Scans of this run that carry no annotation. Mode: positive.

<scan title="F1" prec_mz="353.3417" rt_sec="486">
<masses>103.956 109.099 127.098 139.148 175.115 177.161 189.159 200.044 215.186 219.209 247.226 261.250 295.151 307.260 310.281 321.201 331.304 332.311 333.294 336.339 351.208</masses>
<heights>418 381 399 418 527 490 381 399 454 418 363 345 381 618 381 418 999 363 363 454 381</heights>
</scan>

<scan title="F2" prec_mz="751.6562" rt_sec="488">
<masses>115.110 117.089 118.094 123.080 137.099 153.096 173.154 201.111 231.196 233.177 234.181 239.136 239.170 249.143 272.695 356.778 365.141 398.255 427.311 743.049 743.559 744.524 747.516 748.034 748.516 748.573 749.401 749.517</masses>
<heights>999 923 380 282 261 293 575 271 391 489 271 282 261 261 282 282 315 282 282 293 348 293 304 304 348 326 662 348</heights>
</scan>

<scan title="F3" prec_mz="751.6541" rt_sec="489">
<masses>109.070 115.112 117.092 145.097 173.151 174.160 203.144 231.201 233.178 263.266 278.222 295.188 299.235 307.241 337.109 438.440 514.366 743.546 747.525 748.021 748.507 748.556 749.403 749.468 749.501</masses>
<heights>345 481 900 358 999 321 296 407 555 296 358 296 382 506 629 432 308 444 543 284 764 727 321 493 604</heights>
</scan>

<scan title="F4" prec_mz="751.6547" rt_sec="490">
<masses>115.111 160.994 173.152 175.131 184.073 231.195 233.177 234.184 239.155 271.199 282.236 283.266 302.157 311.212 351.206 365.135 387.268 389.240 421.259 626.786 708.470 715.542 743.557 748.633 749.490 749.524 749.608</masses>
<heights>657 383 999 657 534 712 603 328 315 328 342 561 342 630 397 561 342 342 411 411 328 397 589 342 958 383 766</heights>
</scan>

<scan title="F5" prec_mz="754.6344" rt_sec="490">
<masses>111.041 115.111 116.115 117.091 131.083 143.108 173.153 231.197 232.147 233.174 267.154 289.240 311.224 319.291 328.276 351.250 365.141 371.267 428.363 532.896 737.515 740.570 743.555 746.015 751.572 752.074 752.572 753.074</masses>
<heights>62 62 62 165 62 60 181 76 74 98 57 100 57 60 64 60 76 64 62 57 62 91 88 79 975 999 720 281</heights>
</scan>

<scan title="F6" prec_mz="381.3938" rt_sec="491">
<masses>91.057 97.100 105.074 109.099 111.115 119.084 131.085 133.102 134.108 145.103 147.118 159.114 163.152 175.145 201.159 207.204 213.160 215.179 219.209 227.186 233.230 234.233 241.197 255.208 256.203 273.258 287.273 379.317</masses>
<heights>405 329 620 620 443 835 910 835 607 999 771 822 430 569 670 557 885 443 342 771 683 342 493 354 342 354 455 708</heights>
</scan>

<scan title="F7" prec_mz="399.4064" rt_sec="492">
<masses>93.071 95.085 105.070 109.066 110.079 117.075 119.084 120.094 131.087 133.101 145.098 147.111 159.121 160.120 161.131 165.125 177.127 178.128 191.140 201.166 213.160 220.182 247.241 339.303 381.351 382.355 397.311 397.342</masses>
<heights>83 79 96 100 96 83 100 86 93 148 138 86 145 96 148 86 217 83 86 96 200 86 121 117 999 169 138 103</heights>
</scan>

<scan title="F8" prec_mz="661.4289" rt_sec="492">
<masses>117.090 157.120 160.128 177.113 181.103 188.105 205.199 210.118 230.143 239.082 309.277 311.271 313.272 317.698 345.240 351.266 362.265 432.284 467.367 472.284 508.406 541.406 542.398 647.453 650.965 651.450 651.494 659.473</masses>
<heights>394 366 323 689 352 338 394 380 352 633 352 338 549 408 366 352 422 366 436 366 507 999 535 380 577 549 563 971</heights>
</scan>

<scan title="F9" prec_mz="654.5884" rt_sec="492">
<masses>121.100 123.117 145.098 157.100 159.125 161.118 264.273 283.822 285.292 297.307 307.270 309.270 311.295 329.226 337.107 338.107 339.116 428.332 443.283 449.315 500.322 524.836 578.325 637.484 637.532 638.485 638.523 652.472</masses>
<heights>72 63 63 76 69 69 66 66 82 76 79 91 236 66 999 353 123 66 72 66 72 79 66 91 69 135 72 66</heights>
</scan>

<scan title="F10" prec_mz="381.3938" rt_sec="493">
<masses>95.084 111.118 117.068 121.103 125.132 131.088 132.089 133.102 135.117 145.101 147.119 159.117 160.118 161.134 165.166 179.173 187.147 189.167 214.169 227.185 241.194 255.209 256.207 262.262 273.252 283.254 313.286 325.285</masses>
<heights>283 267 527 370 495 472 236 959 236 999 574 771 440 244 275 370 401 315 338 362 440 543 252 330 472 275 322 354</heights>
</scan>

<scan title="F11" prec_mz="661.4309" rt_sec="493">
<masses>99.047 105.034 142.940 157.110 172.054 196.065 221.071 227.206 239.083 243.127 311.291 325.259 331.165 342.195 421.227 431.280 467.368 526.340 541.406 542.415 543.407 582.396 642.516 647.508 651.462 653.441 658.508 659.478</masses>
<heights>160 160 236 160 180 160 166 298 347 236 173 173 208 166 173 173 166 166 999 347 208 194 187 180 229 250 208 458</heights>
</scan>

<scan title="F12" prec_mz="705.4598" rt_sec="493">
<masses>97.102 111.045 117.108 127.109 133.101 139.078 167.037 167.106 195.064 221.156 229.155 239.087 240.088 265.101 273.155 277.222 365.136 366.131 405.306 421.333 451.345 497.395 501.358 531.434 585.435 593.403 601.429 703.483</masses>
<heights>116 91 120 99 99 103 91 91 157 107 103 107 103 91 107 91 999 140 136 107 99 95 112 145 359 95 173 103</heights>
</scan>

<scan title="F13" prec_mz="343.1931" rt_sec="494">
<masses>95.885 105.034 106.035 111.082 123.043 127.111 135.092 163.075 164.076 165.077 215.069 222.154 223.136 227.161 245.182 281.239 289.187 325.227 328.170 340.391 341.116 341.155 341.405</masses>
<heights>60 319 98 52 71 60 71 999 174 54 68 65 52 68 54 52 63 65 54 52 57 52 57</heights>
</scan>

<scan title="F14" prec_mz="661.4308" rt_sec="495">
<masses>91.056 115.109 151.029 221.136 233.188 236.148 239.085 284.060 322.293 337.108 339.200 350.163 372.302 395.360 397.379 437.375 440.399 469.361 541.404 542.408 543.426 581.464 651.506 657.587 658.502 658.575 659.477 661.438</masses>
<heights>583 458 479 479 479 625 562 520 479 479 500 562 520 500 770 520 770 687 999 666 479 625 479 479 666 625 562 874</heights>
</scan>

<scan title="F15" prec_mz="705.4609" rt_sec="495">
<masses>111.041 163.121 173.156 199.151 215.093 239.083 249.218 269.712 273.221 278.259 283.109 284.113 287.145 337.102 355.073 365.136 366.142 367.152 423.257 584.217 585.437 586.434 603.446 604.458 625.488 658.466 701.568 703.486</masses>
<heights>184 176 198 176 184 286 191 191 198 184 301 316 184 206 176 999 345 213 206 213 984 529 220 220 220 198 242 191</heights>
</scan>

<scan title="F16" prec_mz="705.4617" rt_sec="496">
<masses>123.115 127.107 141.104 154.134 163.075 178.955 182.008 203.144 219.136 221.079 227.236 239.085 249.137 271.134 365.137 366.141 375.247 375.281 379.247 444.330 511.354 585.437 586.442 605.446 641.461 649.442 688.643 703.504</masses>
<heights>65 59 59 62 74 62 77 83 68 74 71 107 71 68 999 274 62 68 98 65 65 190 190 62 62 62 62 92</heights>
</scan>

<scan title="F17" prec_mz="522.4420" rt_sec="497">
<masses>97.070 101.066 109.099 115.110 117.092 133.084 173.154 174.157 185.136 231.193 233.169 243.175 269.718 270.284 277.219 301.224 311.289 422.268 456.818 506.406 510.891 511.391 511.896 513.373 513.875 514.368 519.910 520.408</masses>
<heights>232 232 336 336 560 224 482 241 224 258 310 809 224 474 267 232 284 241 250 267 999 861 620 990 680 370 370 370</heights>
</scan>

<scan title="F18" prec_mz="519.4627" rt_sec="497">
<masses>99.079 115.110 117.090 129.089 173.153 214.154 231.195 243.175 269.717 270.222 272.200 272.696 298.738 299.246 301.217 327.759 330.235 463.369 510.891 511.396 511.892 512.394 512.913 513.374 513.867 514.357 514.875 516.379</masses>
<heights>115 155 166 83 726 256 123 264 230 115 118 110 107 107 107 160 112 83 999 908 267 125 93 433 179 115 99 104</heights>
</scan>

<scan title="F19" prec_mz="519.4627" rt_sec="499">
<masses>115.112 117.090 173.154 185.140 205.027 214.156 232.202 241.198 243.171 250.212 261.213 269.733 272.206 289.239 298.741 301.718 356.772 388.276 445.324 449.304 452.849 510.893 511.392 511.894 512.396 513.374 513.870 517.315</masses>
<heights>182 84 217 59 62 153 76 64 180 59 59 101 66 108 138 62 62 64 138 64 59 999 490 236 145 295 244 64</heights>
</scan>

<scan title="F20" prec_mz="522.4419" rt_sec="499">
<masses>115.070 115.112 116.118 117.089 173.153 185.134 214.153 231.198 243.174 244.192 251.183 272.196 289.235 298.741 299.739 328.255 470.993 503.390 510.890 511.394 511.897 512.408 513.369 513.867 514.369 519.405 519.905 520.401</masses>
<heights>123 141 123 328 525 141 265 219 187 123 123 173 183 223 137 123 123 123 734 798 365 201 999 415 164 675 461 310</heights>
</scan>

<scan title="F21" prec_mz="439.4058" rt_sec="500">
<masses>95.085 104.983 105.071 109.100 110.106 121.065 121.100 133.105 143.081 144.095 147.115 149.060 149.099 151.116 151.149 155.088 161.093 163.114 173.125 177.114 189.162 191.171 215.159 255.231 257.193 257.248 302.222 421.357</masses>
<heights>797 266 276 415 308 287 808 425 691 276 691 319 999 266 276 255 425 266 447 266 638 436 308 765 361 393 298 500</heights>
</scan>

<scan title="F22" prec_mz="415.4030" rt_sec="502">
<masses>105.074 106.041 106.073 131.090 134.098 141.092 144.091 147.112 148.116 151.152 157.093 173.130 174.144 182.110 201.162 281.178 355.298 379.330 380.340 397.347 399.351 400.365 413.352 413.387</masses>
<heights>866 866 632 632 832 566 699 500 799 733 632 699 632 666 666 733 632 999 666 433 799 699 632 666</heights>
</scan>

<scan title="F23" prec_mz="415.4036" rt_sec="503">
<masses>96.085 105.034 109.099 119.088 121.063 123.113 130.072 131.087 133.104 134.073 142.076 145.059 149.094 159.080 159.115 163.116 169.104 191.149 201.128 217.080 229.185 235.235 261.253 331.343 379.328 397.361 398.369 399.353</masses>
<heights>229 250 999 239 281 239 229 645 510 260 270 229 250 229 270 229 239 239 229 229 239 239 229 250 260 281 375 312</heights>
</scan>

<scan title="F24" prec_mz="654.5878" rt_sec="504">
<masses>109.101 149.134 157.088 165.128 181.017 181.121 183.101 243.152 259.136 297.146 297.252 303.208 313.276 321.237 327.234 331.206 337.106 338.107 339.114 366.139 375.173 414.247 544.897 629.442 638.505 641.481 652.572 653.060</masses>
<heights>77 77 93 85 81 93 81 93 85 85 89 85 89 89 81 89 999 434 124 89 101 93 97 101 81 85 85 81</heights>
</scan>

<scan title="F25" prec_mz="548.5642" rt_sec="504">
<masses>91.054 95.044 109.099 129.053 149.137 155.071 175.148 207.134 233.121 239.244 255.170 259.204 262.257 265.266 267.154 277.211 278.213 282.278 283.226 289.166 295.232 300.285 365.128 431.312 523.456 545.445 546.286 546.394</masses>
<heights>312 250 250 300 250 275 312 262 250 474 312 287 250 287 312 662 275 999 262 325 811 624 349 287 287 287 287 275</heights>
</scan>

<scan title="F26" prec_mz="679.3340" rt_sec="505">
<masses>121.063 148.972 166.123 236.117 283.258 284.264 292.149 307.269 320.240 337.104 338.109 365.136 366.138 411.356 643.517 675.480 676.547 676.605 677.579</masses>
<heights>48 43 42 45 50 63 42 50 42 450 116 999 284 52 50 60 47 58 73</heights>
</scan>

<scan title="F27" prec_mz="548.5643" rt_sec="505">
<masses>101.058 114.064 135.081 137.099 167.127 173.164 214.117 221.120 239.243 250.161 252.267 265.254 269.716 270.282 271.262 280.259 282.280 289.166 294.182 296.286 300.290 337.100 338.110 365.134 372.248 373.811 465.362 542.426</masses>
<heights>276 218 287 241 253 264 253 322 551 264 299 253 241 241 230 287 781 253 241 241 999 459 425 241 230 299 241 241</heights>
</scan>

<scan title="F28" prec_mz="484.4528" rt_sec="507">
<masses>91.058 99.044 105.071 113.056 120.091 121.098 129.067 131.085 147.115 149.129 151.114 157.105 173.109 175.112 175.137 176.112 179.101 186.888 189.170 193.121 194.121 196.141 211.132 212.136 308.292 441.264 463.391 465.365</masses>
<heights>64 71 76 54 56 59 66 59 122 61 59 56 54 184 54 56 54 59 61 389 78 56 999 145 54 56 56 54</heights>
</scan>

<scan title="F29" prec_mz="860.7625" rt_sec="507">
<masses>124.039 145.128 173.094 177.111 183.096 233.160 259.047 277.208 283.189 297.315 333.159 345.206 354.212 371.217 386.374 393.248 397.244 407.330 463.374 547.360 566.987 606.494 607.376 673.476 753.459 843.630 843.646 844.641</masses>
<heights>333 396 317 999 301 381 396 396 349 571 317 301 301 412 301 349 381 333 301 365 301 317 317 428 301 333 841 301</heights>
</scan>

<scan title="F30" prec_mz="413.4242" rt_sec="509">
<masses>105.067 107.086 119.086 123.115 131.083 145.103 147.117 157.099 159.117 160.121 161.131 173.132 175.147 177.127 185.128 201.162 213.160 215.182 217.159 219.175 231.173 241.194 247.241 255.212 273.223 395.368 396.369 411.365</masses>
<heights>162 100 93 98 152 103 147 108 174 127 142 152 95 149 91 169 113 149 105 191 105 191 95 157 95 999 233 622</heights>
</scan>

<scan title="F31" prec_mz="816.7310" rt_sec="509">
<masses>101.060 107.083 119.082 125.095 126.138 129.058 133.085 134.091 141.120 173.150 175.024 203.150 227.124 267.184 293.213 298.319 299.729 323.118 365.138 385.367 397.246 411.360 478.347 500.312 561.470 799.614 812.563 813.039</masses>
<heights>403 368 421 385 351 403 999 421 368 421 421 438 368 351 701 385 421 403 455 841 421 385 403 368 421 771 368 578</heights>
</scan>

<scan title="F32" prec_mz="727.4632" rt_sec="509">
<masses>153.089 201.159 211.093 227.130 237.215 263.237 269.721 279.062 299.254 314.382 317.173 337.105 338.105 339.113 395.313 414.285 427.230 429.390 437.371 445.374 455.391 481.356 491.391 675.506 689.853 711.565 725.088 725.579</masses>
<heights>86 83 79 94 79 83 83 79 83 83 94 999 436 135 83 90 83 79 79 94 86 90 79 79 86 83 90 94</heights>
</scan>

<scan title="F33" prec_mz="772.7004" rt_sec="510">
<masses>123.116 128.066 133.084 161.115 177.114 179.130 221.138 265.167 309.202 323.379 341.323 365.134 413.391 425.383 427.353 431.310 443.274 447.311 499.292 511.772 543.371 553.382 611.507 686.458 755.592 756.595 757.594 770.595</masses>
<heights>234 200 321 217 478 200 347 278 226 260 208 339 217 252 217 304 217 200 226 208 208 217 226 287 999 781 234 243</heights>
</scan>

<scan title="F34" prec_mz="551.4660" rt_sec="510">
<masses>115.112 116.113 117.088 173.152 175.133 231.195 233.174 272.196 277.213 291.211 295.226 296.229 298.736 301.214 327.768 347.276 533.446 539.911 540.412 540.915 542.389 542.891 543.389 548.425 548.501 548.926 549.428 549.936</masses>
<heights>179 83 106 324 123 141 109 130 281 104 352 94 111 132 96 89 90 381 464 264 475 232 104 999 156 718 217 196</heights>
</scan>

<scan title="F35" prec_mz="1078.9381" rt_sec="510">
<masses>117.103 137.099 173.157 175.130 175.946 207.099 231.203 232.193 237.194 289.242 290.232 313.135 347.288 351.098 365.131 379.278 390.465 407.301 488.368 535.364 547.402 598.311 723.526 753.584 1049.007 1059.647 1061.768 1074.814</masses>
<heights>527 666 666 638 583 610 694 527 583 583 999 527 555 555 527 527 583 666 555 583 527 444 638 583 555 527 777 583</heights>
</scan>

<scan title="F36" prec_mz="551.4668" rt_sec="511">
<masses>115.112 173.154 214.152 231.194 233.176 239.239 243.178 269.720 272.196 277.218 289.242 295.227 301.219 327.761 347.284 533.458 539.911 540.415 540.914 541.417 542.387 542.892 543.399 548.423 548.498 548.925 549.372 549.430</masses>
<heights>203 565 326 357 212 135 299 236 181 174 145 430 265 217 126 128 820 917 480 152 536 485 372 956 174 999 150 483</heights>
</scan>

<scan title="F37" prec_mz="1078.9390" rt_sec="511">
<masses>93.069 107.962 115.111 173.155 175.129 231.199 232.205 233.166 255.237 289.236 290.242 353.194 405.319 430.338 447.332 457.350 515.385 523.374 603.334 641.460 761.587 1061.783 1073.413 1073.901 1075.733 1076.729 1076.787</masses>
<heights>565 412 999 369 412 868 434 456 456 456 434 456 434 434 434 412 412 521 500 500 369 608 543 500 651 630 347</heights>
</scan>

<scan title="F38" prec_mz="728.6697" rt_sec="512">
<masses>128.073 133.085 151.078 159.120 177.114 187.151 227.132 233.177 236.099 266.210 290.730 303.202 309.273 313.272 314.283 315.296 319.237 337.104 339.097 341.345 453.245 459.275 597.896 711.558 712.557 713.573 714.548 726.586</masses>
<heights>101 140 118 96 180 110 206 101 96 96 105 105 101 180 105 105 110 377 96 162 105 153 105 999 263 149 101 219</heights>
</scan>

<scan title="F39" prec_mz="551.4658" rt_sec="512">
<masses>115.111 116.115 117.090 173.153 214.159 231.195 233.171 234.174 251.185 269.718 272.200 301.215 330.239 330.732 485.351 539.910 540.412 540.915 541.418 542.391 542.893 543.388 548.426 548.928 549.428 549.930</masses>
<heights>344 90 112 448 107 190 166 93 93 251 151 119 93 112 102 999 695 412 105 553 575 193 700 919 351 166</heights>
</scan>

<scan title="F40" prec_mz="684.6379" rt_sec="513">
<masses>133.085 177.115 181.121 221.137 245.138 296.118 297.308 301.735 327.187 341.345 365.129 366.143 393.227 401.237 415.245 424.366 441.336 579.484 588.487 615.496 646.484 664.963 667.532 668.537 681.510 681.571 682.494 682.549</masses>
<heights>302 116 83 106 123 83 80 123 116 133 116 93 103 80 93 83 93 129 83 123 86 93 999 412 96 146 96 110</heights>
</scan>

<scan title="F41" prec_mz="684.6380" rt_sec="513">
<masses>116.077 133.087 167.103 177.112 221.136 233.174 265.165 297.308 309.188 309.279 319.195 338.105 341.338 342.338 365.131 385.371 407.373 415.262 451.391 510.455 535.455 601.481 621.409 649.510 667.533 668.538 670.555 682.560</masses>
<heights>84 304 105 304 133 87 155 205 109 112 84 102 192 105 105 254 99 105 93 84 99 124 84 84 999 509 93 140</heights>
</scan>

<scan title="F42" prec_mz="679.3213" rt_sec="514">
<masses>283.260 337.104 338.109 365.136 366.138 367.143 379.259 667.539 676.610</masses>
<heights>93 370 52 999 133 44 58 52 49</heights>
</scan>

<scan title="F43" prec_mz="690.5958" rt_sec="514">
<masses>113.059 119.082 123.115 141.111 159.105 175.090 175.132 177.127 189.164 203.175 243.939 261.215 295.243 309.271 349.196 351.172 383.382 405.330 407.374 428.365 617.512 630.565 670.471 679.936 680.963 684.001 688.487 688.590</masses>
<heights>488 581 488 604 651 488 511 627 488 465 558 534 581 859 488 534 581 558 790 534 534 581 511 534 558 511 999 534</heights>
</scan>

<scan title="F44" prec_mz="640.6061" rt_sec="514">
<masses>117.093 133.086 157.128 177.114 185.135 203.107 221.137 231.197 234.175 254.246 259.162 265.163 298.308 307.260 327.201 337.095 341.340 353.215 365.133 371.229 385.365 491.431 579.499 613.131 623.509 624.512 625.517 626.522</masses>
<heights>135 208 63 232 63 104 156 59 69 56 59 185 59 83 76 80 152 85 87 126 93 76 61 61 999 486 137 72</heights>
</scan>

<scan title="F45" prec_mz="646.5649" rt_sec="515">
<masses>137.138 148.087 155.103 163.105 179.112 181.124 185.155 188.069 214.154 233.178 243.175 261.147 265.192 271.262 273.177 301.232 310.281 337.105 359.247 396.392 425.374 443.375 489.357 492.983 515.376 570.890 574.387 644.970</masses>
<heights>196 168 203 161 168 168 154 154 182 279 161 154 161 168 203 161 175 999 168 189 217 161 182 189 161 168 168 175</heights>
</scan>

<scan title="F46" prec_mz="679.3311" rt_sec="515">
<masses>146.114 233.175 241.204 283.262 284.264 298.254 337.105 338.105 365.134 366.141 367.146 677.471</masses>
<heights>46 41 41 65 41 41 612 194 999 209 52 54</heights>
</scan>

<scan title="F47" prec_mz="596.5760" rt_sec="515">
<masses>117.091 133.086 149.132 169.194 177.113 221.139 253.286 269.248 327.203 328.207 337.112 341.342 342.340 385.364 405.356 491.429 508.413 535.476 579.482 580.486 581.490 582.507 594.505</masses>
<heights>70 148 65 43 101 84 51 51 203 68 45 131 60 99 50 64 48 50 999 610 129 48 53</heights>
</scan>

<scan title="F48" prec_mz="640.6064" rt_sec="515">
<masses>120.091 133.082 159.118 178.105 187.140 221.137 232.208 243.175 279.199 280.199 291.711 301.711 307.273 309.193 327.198 328.202 348.799 371.236 382.273 386.358 423.362 424.354 506.652 605.468 614.866 623.510 624.510 625.524</masses>
<heights>125 244 130 163 130 201 125 163 206 125 130 163 130 179 125 136 141 206 147 141 212 206 130 163 136 999 337 304</heights>
</scan>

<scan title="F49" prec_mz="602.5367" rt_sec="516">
<masses>116.081 123.121 124.125 124.942 153.104 160.906 209.153 243.175 255.232 256.227 261.118 269.244 278.281 308.197 328.343 358.438 365.131 366.139 407.819 416.242 424.301 427.329 442.287 565.449 599.433 599.470 600.421 600.484</masses>
<heights>253 253 263 230 296 285 318 274 340 263 362 241 230 296 219 263 999 571 219 241 219 219 241 329 230 373 362 263</heights>
</scan>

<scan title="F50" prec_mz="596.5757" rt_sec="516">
<masses>133.086 177.111 221.135 253.289 265.162 312.265 327.202 328.204 341.341 342.340 385.366 405.356 535.460 578.512 579.484 580.482 581.492 593.446</masses>
<heights>150 127 94 52 48 48 169 58 88 41 99 46 45 83 999 351 67 67</heights>
</scan>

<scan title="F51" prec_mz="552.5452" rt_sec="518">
<masses>133.086 177.110 277.217 283.175 341.339 447.400 535.456 536.459 537.466 550.371</masses>
<heights>100 82 45 180 83 40 999 575 62 46</heights>
</scan>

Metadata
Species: Homo sapiens
Instrument: maXis
Material: skin swab
Dataset: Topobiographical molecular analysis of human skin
